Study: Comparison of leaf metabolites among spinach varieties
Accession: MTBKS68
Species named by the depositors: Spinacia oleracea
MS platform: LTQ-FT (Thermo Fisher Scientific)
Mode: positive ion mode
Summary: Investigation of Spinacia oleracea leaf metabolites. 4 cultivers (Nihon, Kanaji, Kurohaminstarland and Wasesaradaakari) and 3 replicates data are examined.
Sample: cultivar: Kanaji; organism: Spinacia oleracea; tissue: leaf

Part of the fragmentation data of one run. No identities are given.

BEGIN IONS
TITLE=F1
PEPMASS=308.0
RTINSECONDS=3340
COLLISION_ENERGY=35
175.1 74
180.2 29
202.0 292
208.2 68
209.2 106
238.1 37
244.1 839
245.1 133
266.0 571
280.0 999
END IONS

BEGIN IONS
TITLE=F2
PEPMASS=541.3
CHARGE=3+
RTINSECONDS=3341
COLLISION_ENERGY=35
491.3 158
498.6 37
509.8 41
526.4 38
680.4 46
736.2 999
737.1 895
808.3 85
1104.2 45
1133.5 43
END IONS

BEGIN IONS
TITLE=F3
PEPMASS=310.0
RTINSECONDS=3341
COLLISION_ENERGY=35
177.1 40
202.0 85
204.0 196
209.1 59
244.1 298
245.2 64
246.1 589
247.2 69
268.0 497
282.0 999
END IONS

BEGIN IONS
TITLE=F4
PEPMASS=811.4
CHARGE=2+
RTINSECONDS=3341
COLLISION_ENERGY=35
666.4 122
680.2 555
681.0 150
723.0 214
736.7 999
737.4 313
788.3 190
793.6 118
1164.5 102
1165.5 229
END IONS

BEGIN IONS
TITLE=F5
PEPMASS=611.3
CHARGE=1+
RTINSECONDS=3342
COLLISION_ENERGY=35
195.2 159
397.2 392
398.2 734
399.3 937
437.2 116
438.2 141
448.3 260
449.2 770
450.2 999
579.4 456
END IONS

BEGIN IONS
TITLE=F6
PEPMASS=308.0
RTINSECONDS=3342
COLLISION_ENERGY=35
175.1 89
202.0 256
208.1 67
209.1 86
223.0 30
238.1 31
244.1 902
245.1 125
266.0 511
280.0 999
END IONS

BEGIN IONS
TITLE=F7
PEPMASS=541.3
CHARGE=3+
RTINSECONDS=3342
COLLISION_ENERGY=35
404.9 25
482.0 25
491.2 135
497.7 36
509.8 88
524.9 24
525.6 30
529.6 17
679.9 46
736.6 999
END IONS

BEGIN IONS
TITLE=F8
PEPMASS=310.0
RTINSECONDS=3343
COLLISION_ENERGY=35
177.1 64
202.1 82
204.1 177
209.1 72
244.2 360
245.2 66
246.1 553
247.0 86
268.0 488
282.0 999
END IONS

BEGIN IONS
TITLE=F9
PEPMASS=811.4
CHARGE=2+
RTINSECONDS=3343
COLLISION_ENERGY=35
666.3 186
680.2 535
680.9 131
723.0 196
736.8 999
737.5 294
788.5 212
793.7 109
1164.7 97
1165.5 153
END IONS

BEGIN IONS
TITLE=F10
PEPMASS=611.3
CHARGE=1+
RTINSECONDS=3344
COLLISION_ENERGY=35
196.3 118
397.3 398
398.2 599
399.2 824
437.2 117
438.3 148
448.2 200
449.2 735
450.2 999
579.2 517
END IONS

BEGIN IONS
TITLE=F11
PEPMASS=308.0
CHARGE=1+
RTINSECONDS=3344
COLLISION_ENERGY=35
175.1 81
180.0 41
202.0 266
208.1 77
209.2 88
238.0 28
244.0 884
245.0 135
266.0 522
280.1 999
END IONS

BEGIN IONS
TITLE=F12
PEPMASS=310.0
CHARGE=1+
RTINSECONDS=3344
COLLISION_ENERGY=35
177.1 47
202.1 95
204.1 210
208.1 58
209.1 56
244.1 280
246.0 630
247.0 84
268.0 479
282.0 999
END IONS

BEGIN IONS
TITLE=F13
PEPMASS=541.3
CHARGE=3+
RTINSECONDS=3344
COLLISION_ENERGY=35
456.3 18
481.9 22
491.3 131
497.7 31
509.7 76
525.4 44
526.1 19
679.9 71
736.5 999
737.4 37
END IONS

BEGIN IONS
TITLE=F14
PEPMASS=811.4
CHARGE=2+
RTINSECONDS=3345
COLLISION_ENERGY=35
666.5 118
680.2 584
680.8 150
722.8 117
736.5 232
737.1 999
788.5 197
793.5 107
1165.5 153
1222.5 101
END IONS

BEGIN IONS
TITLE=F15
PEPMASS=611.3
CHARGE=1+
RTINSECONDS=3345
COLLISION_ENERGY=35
196.2 118
367.2 123
397.2 378
398.2 765
399.2 947
438.2 116
448.3 310
449.3 810
450.2 999
579.4 396
END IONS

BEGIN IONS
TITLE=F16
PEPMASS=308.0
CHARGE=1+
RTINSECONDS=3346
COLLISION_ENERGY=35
175.1 78
180.2 30
202.0 306
208.2 83
209.1 91
238.1 29
244.1 856
245.0 125
266.0 490
280.0 999
END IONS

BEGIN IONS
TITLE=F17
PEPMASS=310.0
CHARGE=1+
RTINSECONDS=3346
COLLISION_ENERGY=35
177.1 60
202.0 89
204.1 198
209.1 62
244.1 261
245.1 62
246.1 580
247.1 92
268.0 489
282.0 999
END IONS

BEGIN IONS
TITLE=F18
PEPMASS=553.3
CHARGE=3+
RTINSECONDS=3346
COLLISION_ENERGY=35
533.5 248
541.8 404
575.3 291
621.9 229
631.8 380
632.5 282
676.5 357
690.5 999
701.5 292
733.1 291
END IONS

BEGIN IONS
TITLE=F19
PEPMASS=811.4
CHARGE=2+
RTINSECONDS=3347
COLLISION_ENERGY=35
666.5 137
680.2 575
680.9 150
723.0 180
736.7 999
737.4 355
788.3 166
1066.5 98
1164.5 94
1165.5 207
END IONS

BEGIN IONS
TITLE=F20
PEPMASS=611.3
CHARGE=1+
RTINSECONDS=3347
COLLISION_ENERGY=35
195.1 159
366.2 105
397.2 360
398.2 661
399.2 854
438.2 126
448.3 271
449.2 700
450.3 999
579.3 411
END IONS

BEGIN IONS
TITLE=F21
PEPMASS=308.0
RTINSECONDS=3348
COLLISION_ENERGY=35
175.1 80
180.2 40
202.0 268
208.2 69
209.1 83
238.1 35
244.1 863
245.1 124
266.0 494
280.0 999
END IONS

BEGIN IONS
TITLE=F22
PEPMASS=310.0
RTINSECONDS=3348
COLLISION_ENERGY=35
177.0 80
202.1 89
204.1 206
209.2 58
244.1 287
245.2 66
246.1 531
247.2 70
268.0 553
282.0 999
END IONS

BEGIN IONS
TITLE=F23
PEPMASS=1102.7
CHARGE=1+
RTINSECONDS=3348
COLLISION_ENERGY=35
485.2 188
486.3 204
607.5 113
647.5 297
648.3 234
665.3 703
666.3 999
971.3 134
1044.3 204
1084.5 575
END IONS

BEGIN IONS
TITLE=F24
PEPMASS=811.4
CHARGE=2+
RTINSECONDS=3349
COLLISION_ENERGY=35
666.5 160
680.3 713
722.8 131
736.7 999
737.5 256
788.5 206
794.0 107
1066.5 88
1164.8 117
1165.6 161
END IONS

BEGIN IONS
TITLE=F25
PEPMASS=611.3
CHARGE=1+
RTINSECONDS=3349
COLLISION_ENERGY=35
366.2 113
367.2 102
397.2 375
398.2 681
399.3 784
438.2 142
448.2 203
449.2 627
450.2 999
579.3 452
END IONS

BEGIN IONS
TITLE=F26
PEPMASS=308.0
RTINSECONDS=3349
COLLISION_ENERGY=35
175.1 74
180.2 38
202.0 282
208.1 71
209.1 97
238.1 32
244.1 878
245.0 148
266.0 480
280.1 999
END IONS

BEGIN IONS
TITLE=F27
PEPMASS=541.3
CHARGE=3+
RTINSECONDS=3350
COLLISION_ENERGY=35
404.7 17
456.1 18
491.4 134
498.0 44
509.7 60
525.6 38
582.9 18
679.8 37
736.5 999
737.4 118
END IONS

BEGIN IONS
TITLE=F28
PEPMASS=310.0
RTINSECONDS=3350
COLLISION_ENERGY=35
177.1 49
202.1 90
204.0 177
209.2 60
244.1 258
245.4 76
246.1 482
247.2 81
268.0 496
282.0 999
END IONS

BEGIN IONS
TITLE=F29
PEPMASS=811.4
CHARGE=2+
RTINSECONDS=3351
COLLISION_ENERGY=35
666.1 140
680.1 521
680.9 76
722.6 122
736.6 999
737.4 156
787.8 84
788.5 141
1164.5 136
1165.6 101
END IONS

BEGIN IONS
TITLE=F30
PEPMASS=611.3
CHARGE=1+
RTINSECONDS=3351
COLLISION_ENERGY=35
195.2 112
369.2 107
397.2 434
398.2 657
399.2 974
438.2 111
448.2 201
449.2 801
450.2 999
579.2 498
END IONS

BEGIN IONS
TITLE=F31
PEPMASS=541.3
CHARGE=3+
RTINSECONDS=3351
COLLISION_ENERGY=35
456.2 33
491.4 201
497.8 92
509.6 128
525.3 56
526.0 38
626.3 37
679.9 89
736.3 999
736.9 653
END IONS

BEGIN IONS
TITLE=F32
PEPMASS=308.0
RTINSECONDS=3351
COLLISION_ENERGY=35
175.1 107
180.2 35
202.1 318
208.1 87
209.2 91
238.1 32
244.0 991
245.1 163
266.0 486
280.0 999
END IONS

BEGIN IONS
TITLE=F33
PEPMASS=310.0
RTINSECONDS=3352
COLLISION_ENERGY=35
177.0 65
202.1 100
204.1 205
244.1 295
245.1 72
246.0 638
247.1 84
267.9 570
281.4 118
282.1 999
END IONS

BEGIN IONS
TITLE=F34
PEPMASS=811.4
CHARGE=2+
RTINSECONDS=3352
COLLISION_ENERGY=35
666.2 142
680.3 699
722.7 165
736.7 999
737.5 259
788.3 179
793.6 133
1164.5 89
1165.5 231
1222.5 95
END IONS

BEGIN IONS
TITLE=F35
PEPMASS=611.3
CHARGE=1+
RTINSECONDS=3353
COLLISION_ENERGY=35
195.1 138
367.3 127
397.2 391
398.2 675
399.2 812
438.2 104
448.3 277
449.3 792
450.3 999
579.2 411
END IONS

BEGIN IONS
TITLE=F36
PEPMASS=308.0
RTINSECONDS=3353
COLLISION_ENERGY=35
175.0 72
180.2 27
202.1 285
208.1 74
209.1 85
223.1 31
244.1 859
245.1 96
266.0 455
279.9 999
END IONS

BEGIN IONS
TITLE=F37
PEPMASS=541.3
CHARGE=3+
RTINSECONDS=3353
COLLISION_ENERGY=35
456.2 16
491.4 123
497.8 46
509.7 103
525.5 51
582.8 18
626.1 19
680.1 40
736.5 999
737.4 74
END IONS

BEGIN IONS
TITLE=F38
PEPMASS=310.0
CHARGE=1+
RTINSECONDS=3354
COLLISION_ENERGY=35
177.1 53
202.1 94
204.1 189
209.2 62
244.1 287
245.2 77
246.1 589
247.0 86
267.9 496
282.0 999
END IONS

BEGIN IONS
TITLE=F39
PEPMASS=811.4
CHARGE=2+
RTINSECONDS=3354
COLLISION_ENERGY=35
666.5 112
680.2 392
680.9 141
723.0 137
728.0 81
736.9 999
788.5 152
793.6 106
1164.6 77
1165.6 176
END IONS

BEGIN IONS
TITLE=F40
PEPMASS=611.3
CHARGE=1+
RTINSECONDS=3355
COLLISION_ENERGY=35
195.1 171
367.2 102
397.2 398
398.2 628
399.2 999
438.2 109
448.3 159
449.3 721
450.2 964
579.3 389
END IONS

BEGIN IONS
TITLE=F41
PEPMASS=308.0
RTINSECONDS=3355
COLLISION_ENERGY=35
175.1 77
180.2 32
202.0 311
208.2 72
209.2 99
238.1 27
244.1 886
245.1 136
265.9 527
280.0 999
END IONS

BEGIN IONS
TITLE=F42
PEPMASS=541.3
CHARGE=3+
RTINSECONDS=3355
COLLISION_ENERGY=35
456.2 21
491.1 92
491.7 76
497.7 60
510.1 40
525.7 55
626.1 28
680.0 59
736.6 999
737.4 71
END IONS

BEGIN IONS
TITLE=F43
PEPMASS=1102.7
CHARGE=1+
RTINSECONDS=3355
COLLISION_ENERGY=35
485.2 232
486.3 277
608.3 155
647.3 155
648.3 334
665.4 871
666.4 999
892.2 192
1044.4 262
1084.5 503
END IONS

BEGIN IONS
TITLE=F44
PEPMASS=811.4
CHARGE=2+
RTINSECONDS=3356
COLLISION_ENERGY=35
666.2 95
680.3 546
723.0 85
736.9 999
788.5 170
793.7 71
1066.4 70
1164.4 58
1165.5 165
1222.5 72
END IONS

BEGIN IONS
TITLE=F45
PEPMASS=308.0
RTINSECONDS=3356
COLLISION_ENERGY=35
175.1 90
180.1 39
202.1 270
208.0 84
209.1 75
238.1 28
244.1 927
245.1 119
265.9 485
280.0 999
END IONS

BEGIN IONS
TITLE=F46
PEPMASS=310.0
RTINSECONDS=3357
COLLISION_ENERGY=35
177.1 44
202.0 84
204.1 163
209.2 50
244.0 254
245.1 49
246.1 538
247.2 78
267.9 517
282.0 999
END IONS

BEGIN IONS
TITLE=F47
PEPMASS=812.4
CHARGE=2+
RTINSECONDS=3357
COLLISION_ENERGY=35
680.6 514
681.3 360
723.8 138
737.0 741
737.8 999
738.6 246
789.2 238
794.4 197
1165.6 182
1166.6 169
END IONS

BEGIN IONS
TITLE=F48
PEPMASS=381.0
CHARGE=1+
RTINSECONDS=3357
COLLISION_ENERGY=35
312.0 311
313.0 999
END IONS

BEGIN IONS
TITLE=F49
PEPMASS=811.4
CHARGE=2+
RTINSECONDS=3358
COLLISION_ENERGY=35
666.2 127
680.4 697
722.8 134
736.8 999
737.4 302
788.5 212
1066.5 83
1164.6 96
1165.5 171
1222.5 87
END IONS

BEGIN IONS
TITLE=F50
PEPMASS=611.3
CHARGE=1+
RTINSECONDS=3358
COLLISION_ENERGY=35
195.1 135
366.3 115
397.1 383
398.2 682
399.2 832
438.2 115
448.2 204
449.1 686
450.2 999
579.3 365
END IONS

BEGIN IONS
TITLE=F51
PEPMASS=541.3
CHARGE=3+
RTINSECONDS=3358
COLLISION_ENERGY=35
481.9 18
491.3 117
497.7 40
509.8 88
525.8 61
582.6 19
626.3 27
680.0 53
736.5 999
737.5 35
END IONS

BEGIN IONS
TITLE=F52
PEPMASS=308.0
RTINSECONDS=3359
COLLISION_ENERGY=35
175.1 75
180.1 27
202.0 307
208.2 75
209.1 91
238.0 27
244.0 960
245.2 116
266.0 476
279.9 999
END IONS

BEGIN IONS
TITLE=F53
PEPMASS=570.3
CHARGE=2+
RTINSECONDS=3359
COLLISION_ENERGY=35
408.1 24
440.2 17
449.0 29
482.9 48
491.8 32
506.0 76
539.5 70
541.5 999
561.5 125
872.4 18
END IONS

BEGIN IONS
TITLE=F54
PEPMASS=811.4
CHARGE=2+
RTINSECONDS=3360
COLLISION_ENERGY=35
666.5 144
680.2 555
681.0 146
722.7 167
736.7 999
737.4 347
788.3 160
789.0 98
793.7 112
1165.5 165
END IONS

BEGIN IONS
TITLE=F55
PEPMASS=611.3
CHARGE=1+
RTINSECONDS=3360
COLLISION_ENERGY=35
195.1 109
196.2 103
397.2 348
398.2 702
399.2 811
438.1 117
448.2 203
449.2 667
450.2 999
579.3 334
END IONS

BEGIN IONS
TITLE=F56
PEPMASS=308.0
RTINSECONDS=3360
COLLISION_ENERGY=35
175.1 91
180.1 27
202.0 328
208.1 76
209.1 112
238.0 31
244.1 917
245.2 125
266.0 502
280.0 999
END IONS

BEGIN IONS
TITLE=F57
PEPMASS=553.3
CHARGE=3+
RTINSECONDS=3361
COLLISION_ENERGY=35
425.7 437
538.7 340
541.8 897
575.3 428
576.0 505
631.7 420
632.3 411
676.5 524
690.3 999
691.2 748
END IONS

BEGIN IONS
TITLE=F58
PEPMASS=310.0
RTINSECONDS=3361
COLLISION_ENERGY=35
177.0 59
202.1 77
204.1 187
208.1 51
244.0 286
245.1 50
246.1 603
247.1 73
268.0 499
282.0 999
END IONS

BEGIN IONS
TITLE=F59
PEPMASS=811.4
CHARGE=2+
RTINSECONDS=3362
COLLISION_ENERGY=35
666.4 170
680.2 498
680.9 109
722.8 155
736.4 258
737.2 999
788.5 253
794.0 79
1164.6 78
1165.5 142
END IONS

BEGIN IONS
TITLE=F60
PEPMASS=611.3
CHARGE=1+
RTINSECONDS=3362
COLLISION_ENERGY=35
195.1 124
366.2 104
397.2 339
398.2 652
399.2 877
438.1 100
448.3 232
449.3 697
450.3 999
579.2 471
END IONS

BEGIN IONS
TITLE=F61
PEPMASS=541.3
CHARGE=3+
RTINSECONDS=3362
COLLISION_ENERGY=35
482.1 17
491.3 120
497.7 34
509.7 123
525.8 28
582.9 26
626.3 23
680.0 50
736.6 999
808.3 17
END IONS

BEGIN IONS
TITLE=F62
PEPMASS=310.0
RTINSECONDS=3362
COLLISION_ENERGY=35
202.1 85
204.1 179
208.1 70
209.2 71
244.1 266
245.0 69
246.1 593
247.2 92
267.9 541
282.0 999
END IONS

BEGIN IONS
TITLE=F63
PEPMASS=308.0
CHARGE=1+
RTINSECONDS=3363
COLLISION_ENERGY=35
175.2 86
180.2 38
202.0 301
208.1 74
209.2 96
216.0 35
244.0 925
245.1 100
266.0 482
280.0 999
END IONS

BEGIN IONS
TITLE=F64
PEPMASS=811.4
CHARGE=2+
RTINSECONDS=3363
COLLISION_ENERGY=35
665.8 78
666.5 96
680.1 484
681.0 87
723.1 99
736.6 999
737.4 172
788.1 187
1164.5 146
1165.5 117
END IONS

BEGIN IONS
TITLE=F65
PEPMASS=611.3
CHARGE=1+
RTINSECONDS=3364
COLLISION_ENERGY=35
195.1 119
367.3 131
397.2 364
398.2 770
399.2 879
438.2 112
448.3 286
449.2 722
450.2 999
579.3 420
END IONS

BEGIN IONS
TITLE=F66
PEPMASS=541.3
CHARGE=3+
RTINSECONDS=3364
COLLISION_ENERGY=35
456.2 20
491.3 91
497.8 44
509.6 92
525.7 33
582.7 23
626.2 21
680.0 56
736.5 999
737.4 33
END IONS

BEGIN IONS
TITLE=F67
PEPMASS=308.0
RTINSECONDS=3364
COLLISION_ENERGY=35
175.1 89
180.1 29
202.1 293
208.1 63
209.1 69
238.1 27
244.1 842
245.2 136
265.9 516
280.0 999
END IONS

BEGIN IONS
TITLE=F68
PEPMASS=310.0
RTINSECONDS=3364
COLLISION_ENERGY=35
177.1 60
202.1 69
204.0 166
209.1 59
244.1 297
245.3 84
246.1 506
247.2 75
268.0 469
282.0 999
END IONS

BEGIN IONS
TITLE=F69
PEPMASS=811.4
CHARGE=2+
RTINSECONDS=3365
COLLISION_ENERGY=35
666.3 182
680.2 488
681.0 148
722.9 212
736.8 999
737.5 345
788.5 311
793.9 160
1165.5 247
1222.5 117
END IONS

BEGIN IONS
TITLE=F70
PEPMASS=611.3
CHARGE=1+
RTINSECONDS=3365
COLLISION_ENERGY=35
195.3 117
367.2 118
397.3 364
398.3 665
399.2 795
438.2 138
448.2 227
449.2 765
450.2 999
579.2 410
END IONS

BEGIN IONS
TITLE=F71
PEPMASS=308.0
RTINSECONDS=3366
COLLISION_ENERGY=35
175.2 80
180.1 39
202.1 288
208.2 80
209.1 83
216.1 28
244.1 902
245.1 114
266.0 368
280.0 999
END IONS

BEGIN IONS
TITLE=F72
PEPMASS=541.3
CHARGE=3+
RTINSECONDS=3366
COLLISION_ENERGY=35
482.0 19
491.4 126
497.8 49
509.7 76
525.1 46
525.9 22
626.3 23
680.1 50
736.5 999
737.5 29
END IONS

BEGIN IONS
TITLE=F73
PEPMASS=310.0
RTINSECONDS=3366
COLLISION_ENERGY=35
177.1 65
202.0 96
204.0 181
209.1 67
244.1 287
245.1 81
246.1 536
247.1 77
267.9 484
282.0 999
END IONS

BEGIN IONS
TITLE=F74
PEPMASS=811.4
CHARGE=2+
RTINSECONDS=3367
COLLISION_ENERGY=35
666.3 146
680.2 524
681.0 164
722.7 139
736.7 999
737.3 338
788.3 192
793.6 110
1066.6 95
1165.5 192
END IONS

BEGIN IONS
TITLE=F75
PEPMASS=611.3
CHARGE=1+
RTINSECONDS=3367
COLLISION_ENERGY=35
195.2 125
366.2 142
397.2 315
398.2 661
399.2 825
438.2 124
448.2 203
449.2 708
450.2 999
579.3 398
END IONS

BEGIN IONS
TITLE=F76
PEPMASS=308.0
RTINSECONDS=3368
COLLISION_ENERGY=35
175.1 80
180.2 45
202.0 283
208.2 82
209.2 82
223.0 33
244.0 915
245.0 125
265.9 460
280.0 999
END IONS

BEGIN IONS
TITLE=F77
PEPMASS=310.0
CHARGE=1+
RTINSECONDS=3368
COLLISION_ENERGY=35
177.1 67
202.1 94
204.0 198
209.1 64
244.0 249
245.1 70
246.1 518
247.2 73
268.0 455
282.1 999
END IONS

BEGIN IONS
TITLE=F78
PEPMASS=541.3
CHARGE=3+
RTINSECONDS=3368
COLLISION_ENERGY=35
456.2 14
491.3 107
497.9 47
509.6 67
525.6 64
626.2 20
679.7 44
680.4 35
736.5 999
737.4 36
END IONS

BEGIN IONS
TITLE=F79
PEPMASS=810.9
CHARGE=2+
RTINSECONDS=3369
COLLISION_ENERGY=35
665.8 90
680.0 565
722.5 137
736.5 999
737.4 89
788.1 218
1065.5 80
1164.5 188
1165.5 80
1221.5 81
END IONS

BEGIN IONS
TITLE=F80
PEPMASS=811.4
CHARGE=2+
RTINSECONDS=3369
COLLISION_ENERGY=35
666.4 152
680.2 599
680.9 107
722.8 131
736.8 999
737.4 310
788.5 217
793.5 134
1164.5 88
1165.5 208
END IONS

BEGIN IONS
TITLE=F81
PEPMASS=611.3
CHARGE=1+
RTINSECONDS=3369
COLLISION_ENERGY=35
195.1 125
367.2 123
397.2 245
398.2 669
399.2 797
438.2 105
448.1 233
449.2 630
450.2 999
579.2 476
END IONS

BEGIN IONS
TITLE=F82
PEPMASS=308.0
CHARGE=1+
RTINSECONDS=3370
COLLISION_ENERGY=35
175.0 60
180.2 23
202.1 231
208.1 55
209.2 79
238.0 28
244.1 840
245.1 106
266.0 403
280.0 999
END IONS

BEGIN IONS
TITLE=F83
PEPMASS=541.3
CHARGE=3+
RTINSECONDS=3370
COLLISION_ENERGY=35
404.8 18
491.3 132
497.8 53
509.7 101
525.4 42
526.1 22
582.7 22
626.3 26
680.0 62
736.5 999
END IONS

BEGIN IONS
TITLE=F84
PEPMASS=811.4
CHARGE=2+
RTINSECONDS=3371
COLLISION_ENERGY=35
666.2 147
680.3 619
722.7 146
736.7 999
737.5 295
788.6 189
793.9 106
1164.6 126
1165.6 147
1222.6 75
END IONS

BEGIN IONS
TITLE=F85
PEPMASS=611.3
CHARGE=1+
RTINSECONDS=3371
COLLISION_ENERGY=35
195.1 133
367.2 102
397.2 369
398.2 517
399.2 848
438.2 119
448.2 222
449.2 699
450.2 999
579.3 436
END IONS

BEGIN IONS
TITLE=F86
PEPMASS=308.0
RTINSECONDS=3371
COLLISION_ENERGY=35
175.1 88
180.2 32
202.0 261
208.1 75
209.1 84
238.0 24
244.0 794
245.1 127
265.9 547
280.0 999
END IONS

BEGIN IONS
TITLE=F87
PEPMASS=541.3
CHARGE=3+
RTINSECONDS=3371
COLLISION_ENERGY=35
456.2 28
491.3 231
497.7 52
498.4 35
509.6 164
525.7 74
626.3 33
680.0 107
736.3 999
736.9 633
END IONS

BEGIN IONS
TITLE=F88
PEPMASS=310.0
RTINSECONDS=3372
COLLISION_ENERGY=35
202.1 95
204.1 205
208.1 48
209.1 62
244.1 255
245.2 52
246.1 585
247.2 94
268.0 516
282.0 999
END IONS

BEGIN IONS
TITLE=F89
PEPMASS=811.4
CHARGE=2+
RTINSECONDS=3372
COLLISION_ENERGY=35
666.3 98
680.2 402
680.9 121
722.8 136
736.9 999
788.5 169
793.6 78
1164.5 72
1165.5 142
1222.5 76
END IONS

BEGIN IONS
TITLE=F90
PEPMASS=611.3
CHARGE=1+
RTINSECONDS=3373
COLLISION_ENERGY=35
195.1 136
196.2 112
397.2 324
398.2 631
399.2 864
438.1 114
448.2 201
449.3 731
450.3 999
579.3 374
END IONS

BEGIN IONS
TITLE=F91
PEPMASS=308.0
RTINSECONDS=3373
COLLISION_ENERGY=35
175.1 97
180.1 33
202.0 290
208.1 70
209.2 92
223.1 25
244.1 895
245.2 121
266.0 390
280.0 999
END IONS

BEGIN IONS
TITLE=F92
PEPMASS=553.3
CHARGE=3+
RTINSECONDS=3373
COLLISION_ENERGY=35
541.7 264
575.2 263
621.9 201
632.1 452
676.5 400
690.5 999
691.4 188
701.5 254
733.0 190
747.0 194
END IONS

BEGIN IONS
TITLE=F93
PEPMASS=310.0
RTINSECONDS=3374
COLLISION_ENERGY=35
202.1 77
204.1 203
208.2 50
209.1 55
244.1 251
245.2 71
246.1 553
247.2 72
268.0 525
282.0 999
END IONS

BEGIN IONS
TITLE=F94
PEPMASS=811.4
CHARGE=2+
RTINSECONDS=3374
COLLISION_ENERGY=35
666.2 81
680.3 520
681.0 122
723.1 125
736.9 999
788.2 140
793.6 84
1066.4 70
1164.5 68
1165.5 173
END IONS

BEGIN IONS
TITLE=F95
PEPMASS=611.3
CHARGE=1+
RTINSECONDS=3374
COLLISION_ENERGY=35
195.2 166
367.3 166
397.2 438
398.3 527
399.3 818
438.3 131
448.2 188
449.2 726
450.3 999
579.3 463
END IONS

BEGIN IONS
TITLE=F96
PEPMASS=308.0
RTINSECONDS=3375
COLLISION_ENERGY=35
175.2 87
180.1 36
202.0 293
208.1 89
209.2 97
238.0 42
244.1 961
245.1 144
266.0 521
280.0 999
END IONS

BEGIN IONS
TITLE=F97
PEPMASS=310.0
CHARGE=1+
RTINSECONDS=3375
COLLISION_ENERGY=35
177.0 66
202.1 83
204.0 191
208.0 49
209.1 61
244.1 290
246.0 606
247.1 99
267.9 531
282.0 999
END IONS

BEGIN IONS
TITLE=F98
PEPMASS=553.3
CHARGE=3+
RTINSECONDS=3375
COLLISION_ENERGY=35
532.2 368
541.7 399
575.4 413
621.7 233
632.0 722
690.5 999
691.4 277
701.6 278
733.5 238
747.1 306
END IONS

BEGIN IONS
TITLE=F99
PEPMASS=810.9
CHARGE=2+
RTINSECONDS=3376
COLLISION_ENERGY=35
666.0 211
680.0 840
722.3 177
736.3 999
736.9 963
788.1 260
793.2 203
1065.5 158
1164.5 297
1221.6 160
END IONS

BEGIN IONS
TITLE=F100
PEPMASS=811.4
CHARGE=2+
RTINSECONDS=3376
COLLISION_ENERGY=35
666.3 177
680.4 643
723.1 113
736.8 999
737.4 359
788.5 250
793.6 114
1164.4 77
1165.4 160
1222.5 75
END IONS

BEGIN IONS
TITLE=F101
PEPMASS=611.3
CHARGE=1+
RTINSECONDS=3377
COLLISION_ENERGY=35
195.0 121
397.2 344
398.3 669
399.3 764
437.2 114
438.2 113
448.3 214
449.2 650
450.1 999
579.3 378
END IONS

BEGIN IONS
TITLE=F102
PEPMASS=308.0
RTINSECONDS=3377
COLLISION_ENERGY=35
175.0 116
202.0 286
208.1 65
209.2 100
223.1 21
238.1 29
244.0 945
245.2 140
265.9 486
280.0 999
END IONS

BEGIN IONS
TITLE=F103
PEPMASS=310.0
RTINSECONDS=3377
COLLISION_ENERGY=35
202.0 102
204.0 175
208.0 54
209.2 61
244.1 294
245.0 55
246.1 606
247.0 73
267.9 529
282.1 999
END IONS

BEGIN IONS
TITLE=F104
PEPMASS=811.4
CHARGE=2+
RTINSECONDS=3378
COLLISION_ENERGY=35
666.2 144
680.2 462
681.0 140
722.8 95
736.3 174
737.0 999
788.5 210
793.6 100
1164.6 93
1165.5 209
END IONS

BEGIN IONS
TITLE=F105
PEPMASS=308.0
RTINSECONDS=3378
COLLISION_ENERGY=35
175.1 71
180.1 26
202.0 263
208.1 67
209.1 82
216.1 24
244.0 742
245.1 94
265.9 484
280.0 999
END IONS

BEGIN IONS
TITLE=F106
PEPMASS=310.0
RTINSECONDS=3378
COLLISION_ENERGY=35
177.0 66
202.1 86
204.1 195
209.2 52
244.1 292
245.2 54
246.1 616
247.1 80
268.0 508
282.0 999
END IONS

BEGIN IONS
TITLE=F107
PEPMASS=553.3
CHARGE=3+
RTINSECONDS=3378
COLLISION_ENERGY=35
538.4 186
541.9 290
575.5 316
621.8 228
632.1 537
676.5 392
690.5 999
691.3 163
701.4 301
733.1 186
END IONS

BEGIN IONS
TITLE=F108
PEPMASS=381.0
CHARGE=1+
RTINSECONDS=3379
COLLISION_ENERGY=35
312.0 319
313.0 999
END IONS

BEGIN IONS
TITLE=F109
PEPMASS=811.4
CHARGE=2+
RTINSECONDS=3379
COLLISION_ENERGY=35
666.5 104
680.2 398
681.0 126
722.8 126
736.9 999
788.5 190
793.7 80
1164.5 65
1165.5 133
1222.6 79
END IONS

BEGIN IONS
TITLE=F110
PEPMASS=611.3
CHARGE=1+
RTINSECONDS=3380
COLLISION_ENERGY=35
195.2 106
367.3 91
397.2 340
398.2 563
399.2 697
438.2 108
448.3 223
449.3 592
450.2 999
579.3 340
END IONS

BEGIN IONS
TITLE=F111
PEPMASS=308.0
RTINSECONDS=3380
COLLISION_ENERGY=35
175.1 62
180.0 31
202.0 286
208.1 91
209.1 97
238.0 45
244.1 843
245.1 100
266.0 480
280.1 999
END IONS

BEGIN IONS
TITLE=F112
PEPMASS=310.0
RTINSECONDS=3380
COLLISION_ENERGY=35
177.1 48
202.0 90
204.1 170
209.2 67
244.0 279
245.1 47
246.1 520
247.1 79
267.9 505
282.0 999
END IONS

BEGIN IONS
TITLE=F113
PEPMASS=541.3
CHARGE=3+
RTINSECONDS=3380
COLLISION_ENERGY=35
491.3 114
497.6 27
498.3 22
509.6 42
525.6 46
626.2 18
679.8 30
680.4 22
736.5 999
737.4 28
END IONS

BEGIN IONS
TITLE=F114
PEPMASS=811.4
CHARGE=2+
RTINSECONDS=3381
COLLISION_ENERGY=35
666.3 171
679.8 89
680.5 536
722.8 132
736.8 999
737.5 316
788.5 231
1066.6 96
1165.5 186
1222.4 84
END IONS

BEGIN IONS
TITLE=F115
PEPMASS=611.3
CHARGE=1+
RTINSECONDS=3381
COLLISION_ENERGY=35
195.1 130
196.2 103
397.2 299
398.2 589
399.3 746
438.2 117
448.2 218
449.2 675
450.2 999
579.3 398
END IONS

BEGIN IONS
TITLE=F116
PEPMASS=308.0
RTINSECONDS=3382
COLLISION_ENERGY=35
175.1 59
180.2 27
202.1 275
208.1 80
209.2 102
238.0 30
244.1 872
245.1 121
265.9 475
280.0 999
END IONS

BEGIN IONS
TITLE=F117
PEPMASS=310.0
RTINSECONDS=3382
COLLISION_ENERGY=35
177.1 54
202.1 84
204.0 165
208.2 48
209.2 72
244.0 241
246.0 529
247.2 91
268.0 502
282.0 999
END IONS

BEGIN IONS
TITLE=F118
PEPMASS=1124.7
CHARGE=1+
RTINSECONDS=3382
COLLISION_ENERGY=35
864.5 16
994.6 16
995.6 85
1038.6 37
1062.4 14
1065.8 76
1066.6 999
1067.6 15
1096.6 34
1106.7 284
END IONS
